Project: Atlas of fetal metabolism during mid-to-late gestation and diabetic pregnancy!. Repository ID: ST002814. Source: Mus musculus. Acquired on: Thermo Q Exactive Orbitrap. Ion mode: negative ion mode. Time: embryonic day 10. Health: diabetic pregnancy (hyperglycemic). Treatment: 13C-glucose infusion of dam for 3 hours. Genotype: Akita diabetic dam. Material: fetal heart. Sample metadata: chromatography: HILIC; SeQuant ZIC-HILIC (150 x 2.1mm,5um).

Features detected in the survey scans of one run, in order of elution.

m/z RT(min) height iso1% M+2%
225.1497 1.72 2.8e5 - -
283.1558 1.72 2.0e5 - -
269.1763 1.77 3.4e5 - -
301.2019 1.77 3.1e5 - -
257.1394 1.77 3.1e5 - -
324.2187 1.77 3.0e5 - -
273.1348 1.77 2.9e5 - -
478.2940 1.77 2.5e5 - -
182.1182 1.77 2.2e5 - -
182.0089 1.81 3.1e5 - -
177.0916 1.81 3.0e5 - -
193.0865 1.81 2.1e5 - -
153.0913 1.81 1.4e5 - -
150.9475 1.86 3.3e5 - -
162.0188 1.86 2.9e5 - -
139.0756 1.86 2.7e5 - -
460.3284 1.86 2.0e5 - -
225.1130 1.86 1.9e5 - -
445.1148 1.91 3.2e5 - -
156.1021 1.91 3.1e5 - -
229.1446 1.91 3.0e5 - -
241.1080 1.91 2.3e5 - -
175.1334 1.91 2.1e5 - -
229.1083 1.91 1.9e5 - -
177.0552 1.91 1.6e5 - -
175.0969 1.95 3.4e5 - -
211.0973 1.95 3.2e5 - -
299.1869 1.95 3.1e5 - -
295.0824 1.95 3.1e5 - -
281.1031 1.95 3.0e5 - -
179.0344 1.95 3.0e5 - -
203.1285 1.95 2.9e5 - -
243.1241 1.95 2.9e5 - -
197.0815 1.95 2.7e5 - -
261.1348 1.95 2.6e5 - -
117.0911 1.95 2.3e5 - -
213.0767 1.95 2.3e5 - -
99.0076 1.95 2.2e5 - -
215.1287 1.95 2.1e5 - -
285.1706 1.95 2.1e5 - -
275.1499 1.95 1.9e5 - -
227.0923 1.95 1.9e5 - -
223.1451 1.95 1.6e5 - -
205.1079 1.95 1.6e5 - -
144.0446 2.05 1.7e5 - -
135.0022 2.05 1.6e5 - -
167.1183 2.05 5.8e4 - -
165.0551 2.10 1.8e5 - -
213.9636 2.10 1.6e5 - -
182.9548 2.10 1.1e5 - -
192.0662 2.10 8.7e4 - -
164.0346 2.10 8.4e4 - -
245.1034 2.10 6.3e4 - -
150.0035 2.15 1.9e5 - -
188.0924 2.15 1.8e5 - -
242.0073 2.15 1.4e5 - -
214.9878 2.15 1.0e5 - -
190.0538 2.20 3.4e5 - -
206.0221 2.20 1.9e5 - -
209.0453 2.20 9.6e4 - -
95.9790 2.20 6.0e4 - -
116.9586 2.20 6.0e4 - -
182.9558 2.25 1.1e5 - -
73.0283 2.25 4.8e4 - -
176.0459 2.30 1.4e5 - -
206.1393 2.30 1.4e5 - -
171.1132 2.30 1.1e5 - -
234.0443 2.30 7.0e4 - -
189.0301 2.35 1.8e5 - -
170.0817 2.35 1.1e5 - -
204.0335 2.35 7.6e4 - -
113.0233 2.40 1.7e5 - -
112.9603 2.40 1.1e5 - -
301.0484 2.40 9.1e4 - -
120.0205 2.45 1.7e5 - -
176.0381 2.45 1.4e5 - -
158.0814 2.45 1.0e5 - -
76.0301 2.45 9.2e4 - -
111.0078 2.51 1.4e5 - -
206.0091 2.51 1.1e5 - -
221.1030 2.51 8.1e4 - -
108.0207 2.56 2.1e5 - -
183.0292 2.56 1.5e5 - -
187.0607 2.56 5.9e4 - -
167.0570 2.61 2.2e5 - -
99.0076 2.61 1.9e5 - -
96.0080 2.61 1.8e5 - -
253.0864 2.61 6.5e4 - -
125.0344 2.66 2.3e5 - -
147.0655 2.72 1.4e5 - -
112.0392 2.72 7.5e4 - -
120.9167 2.77 1.9e5 - -
121.1015 2.77 1.6e5 - -
131.0339 2.77 1.5e5 - -
100.9451 2.77 1.4e5 - -
237.0914 2.77 1.0e5 - -
235.1189 2.77 8.8e4 - -
161.0813 2.77 7.2e4 - -
163.0142 2.82 1.1e5 - -
211.0375 2.82 7.9e4 - -
191.0918 2.82 7.8e4 - -
361.0463 2.87 1.8e5 - -
138.0552 2.87 1.8e5 - -
250.0369 2.87 1.5e5 - -
99.0075 2.87 1.4e5 - -
231.1351 2.87 7.3e4 - -
177.0222 2.87 5.3e4 - -
215.0923 2.87 5.1e4 - -
199.0607 2.93 2.6e5 - -
242.9828 2.93 1.8e5 - -
154.0628 2.93 1.6e5 - -
137.0347 2.93 1.0e5 - -
188.9390 2.93 5.8e4 - -
381.2034 2.93 5.3e4 - -
290.0633 2.93 4.4e4 - -
241.1448 2.93 4.2e4 - -
136.0145 2.98 2.4e5 - -
171.0657 2.98 2.2e5 - -
162.0302 2.98 9.4e4 - -
233.1548 2.98 6.4e4 - -
220.9360 2.98 5.2e4 - -
161.0350 2.98 3.8e4 - -
227.1287 2.98 3.7e4 - -
77.0134 2.98 3.3e4 - -
172.0972 3.03 1.4e5 - -
227.0671 3.03 1.2e5 24 -
192.0330 3.03 9.1e4 - -
218.0069 3.03 5.3e4 - -
113.0597 3.03 4.6e4 - -
445.0782 3.03 3.9e4 - -
151.0506 3.03 3.1e4 - -
219.0006 3.08 2.5e5 - -
133.9909 3.08 2.1e5 - -
168.0494 3.08 1.7e5 - -
206.0464 3.08 1.5e5 - -
182.9719 3.08 1.3e5 - -
151.0158 3.08 1.0e5 - -
258.9212 3.08 9.8e4 - -
122.9665 3.08 7.5e4 - -
116.0708 3.08 5.3e4 - -
187.1082 3.08 5.3e4 - -
312.0116 3.08 2.6e4 - -
271.1554 3.08 2.5e4 - -
182.9301 3.13 8.1e4 - -
298.9139 3.13 7.1e4 - -
154.0865 3.13 6.8e4 - -
219.0874 3.13 4.0e4 - -
159.1020 3.13 3.2e4 - -
197.9627 3.13 3.2e4 - -
138.0187 3.19 3.4e5 - -
98.0237 3.19 1.3e5 - -
276.9320 3.19 6.8e4 - -
130.9301 3.19 5.1e4 - -
185.0086 3.19 3.9e4 - -
446.1784 3.19 3.5e4 - -
186.1495 3.19 3.5e4 - -
138.9866 3.19 2.7e4 - -
266.0107 3.19 2.0e4 - -
207.0658 3.24 1.2e5 - -
217.1193 3.24 7.4e4 - -
136.0393 3.24 5.8e4 - -
197.0453 3.24 3.7e4 - -
283.1190 3.24 2.3e4 - -
157.0631 3.24 2.2e4 - -
100.0394 3.24 2.1e4 - -
215.0560 3.24 2.0e4 - -
168.0298 3.24 1.6e4 - -
210.0400 3.24 1.6e4 - -
178.0502 3.24 1.5e4 - -
204.0662 3.29 2.6e5 12 -
198.9539 3.29 1.3e5 - -
252.0878 3.29 4.1e4 - -
108.0443 3.29 2.8e4 - -
166.0219 3.29 2.4e4 - -
230.1479 3.29 1.9e4 - -
177.0298 3.29 1.9e4 - -
386.1825 3.29 1.7e4 - -
154.0137 3.34 2.6e5 - -
182.9552 3.34 1.2e5 - -
182.9881 3.34 1.1e5 - -
315.1353 3.34 8.0e4 - -
182.9976 3.34 5.6e4 - -
136.9906 3.34 5.2e4 - -
239.0167 3.34 3.0e4 - -
215.0469 3.34 2.8e4 - -
175.0243 3.34 1.8e4 - -
142.9977 3.40 2.7e5 - -
139.0140 3.40 1.6e5 - -
266.0898 3.40 1.5e5 11 -
390.9695 3.40 4.7e4 - -
262.0674 3.40 3.8e4 - -
325.1077 3.40 3.5e4 - -
186.0401 3.40 3.3e4 - -
451.1738 3.40 3.1e4 - -
223.0758 3.40 3.0e4 - -
200.0925 3.40 2.7e4 - -
269.0799 3.40 2.6e4 - -
257.9249 3.40 2.6e4 - -
105.0546 3.40 2.6e4 - -
438.1118 3.40 2.4e4 - -
